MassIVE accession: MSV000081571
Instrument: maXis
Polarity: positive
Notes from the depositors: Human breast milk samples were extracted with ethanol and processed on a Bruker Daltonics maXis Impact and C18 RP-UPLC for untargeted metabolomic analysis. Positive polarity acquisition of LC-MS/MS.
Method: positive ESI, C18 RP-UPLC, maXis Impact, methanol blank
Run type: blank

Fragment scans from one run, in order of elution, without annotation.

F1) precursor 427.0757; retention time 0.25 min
170.9937 11
185.0127 14
189.0064 10
201.0076 13
219.0167 9
237.0270 14
261.0276 58
279.0378 100
280.0454 8
297.0470 9

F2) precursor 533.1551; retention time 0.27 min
182.0321 28
191.0385 39
200.0440 27
263.0580 30
272.0637 44
281.0701 22
321.0481 16
344.0867 14
353.0915 46
362.0967 100

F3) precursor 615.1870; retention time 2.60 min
213.1241 3
279.0921 6
301.0695 17
302.0766 5
335.1591 2
337.1041 100
338.1054 29
465.0736 3
501.0063 4
568.0093 2

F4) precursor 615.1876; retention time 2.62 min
156.0083 2
210.0326 2
248.2437 2
301.0720 16
335.0399 3
337.1038 100
338.1050 23
398.4712 3
417.0471 2

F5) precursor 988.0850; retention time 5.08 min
120.0819 22
136.0750 16
183.1479 32
198.1268 20
211.1422 31
226.1177 100
226.1544 17
309.1553 18
323.1690 28
354.1773 20

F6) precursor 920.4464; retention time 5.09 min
110.0718 24
129.0984 17
183.1481 38
198.1259 27
211.1412 32
226.1171 100
226.1520 37
354.1780 20
408.2557 20
453.2461 25

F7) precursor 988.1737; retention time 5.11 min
115.0854 14
183.1497 16
211.1432 51
217.1324 15
226.1182 100
327.1640 16
354.1784 22
453.2413 16
511.2825 15
697.3649 15

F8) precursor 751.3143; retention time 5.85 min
150.0787 7
198.1251 7
286.9384 7
437.1925 100
438.1931 40
439.2023 12
493.5358 7
507.0288 10
609.0494 9
636.4343 8

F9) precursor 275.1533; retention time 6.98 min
136.0705 6
166.9806 7
169.0671 6
217.0988 5
233.1137 6
239.1324 19
252.9457 6
257.1447 24
273.0295 5
275.1533 100

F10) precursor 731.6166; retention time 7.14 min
146.9802 7
184.0726 100
185.0733 11
265.0294 6
334.9945 4
337.2743 11
388.8347 4
394.9083 5
570.6454 7
711.9164 5

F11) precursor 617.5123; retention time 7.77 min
196.0792 25
289.9383 25
333.9600 23
339.2826 27
378.3278 23
393.9656 45
476.0017 33
477.9846 31
540.0079 81
617.5130 100

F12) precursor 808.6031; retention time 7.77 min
86.0970 7
184.0730 100
208.0020 13
436.6682 9
439.2494 7
603.5327 10
627.5977 7
749.4976 7
749.5867 7
750.5828 20

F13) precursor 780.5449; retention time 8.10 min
146.9814 25
184.0732 100
185.0787 8
575.5031 10
597.4882 11
598.4884 9
599.5119 7
721.4747 31
722.5472 9
780.5451 22

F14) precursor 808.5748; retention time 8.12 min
184.0738 100
185.0696 7
208.0047 11
586.5978 7
625.5179 10
626.5840 11
627.5316 7
749.5126 9
750.5748 14
751.5775 12

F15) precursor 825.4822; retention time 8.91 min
184.0754 100
185.0717 9
283.0183 8
288.9906 7
305.9820 98
306.9794 24
617.5380 8
648.4655 7
738.4729 7
825.4780 18

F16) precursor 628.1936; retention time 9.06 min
223.0646 61
225.0405 53
266.9954 28
285.0072 47
299.0598 53
300.0617 32
341.0150 22
355.0694 100
356.0698 23
359.0294 27

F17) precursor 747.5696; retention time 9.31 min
184.0726 15
263.2374 5
306.2780 4
341.3056 4
361.2735 7
602.5189 5
603.5328 100
604.5364 67
605.5441 20
606.5490 5

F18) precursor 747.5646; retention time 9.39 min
184.0732 15
263.2354 4
306.2817 5
341.3024 4
361.2719 5
602.5247 4
603.5329 100
604.5389 51
605.5447 26
606.5514 5

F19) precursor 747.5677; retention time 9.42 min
184.0730 20
263.2379 6
267.2668 5
306.2793 7
361.2731 6
602.5232 5
603.5340 100
604.5378 64
605.5428 25
606.5501 6

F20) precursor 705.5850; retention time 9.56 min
184.0733 100
299.0619 12
300.0646 4
339.2872 12
340.2921 4
355.0693 8
356.0702 4
357.0681 6
359.0253 4
360.0266 4

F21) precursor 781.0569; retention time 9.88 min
117.0891 9
176.1340 6
184.0723 100
191.1180 6
261.1646 9
390.3094 6
417.2393 9
475.2938 17
591.3772 19
766.5092 7

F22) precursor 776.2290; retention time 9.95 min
223.0655 27
225.0451 23
299.0623 36
300.0616 25
355.0693 100
356.0717 39
359.0275 63
360.0298 21
371.1014 20
429.0870 36

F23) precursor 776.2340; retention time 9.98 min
223.0622 41
285.0058 27
299.0614 56
300.0629 18
341.0199 16
355.0696 100
356.0710 39
359.0282 35
371.1039 23
430.0867 18
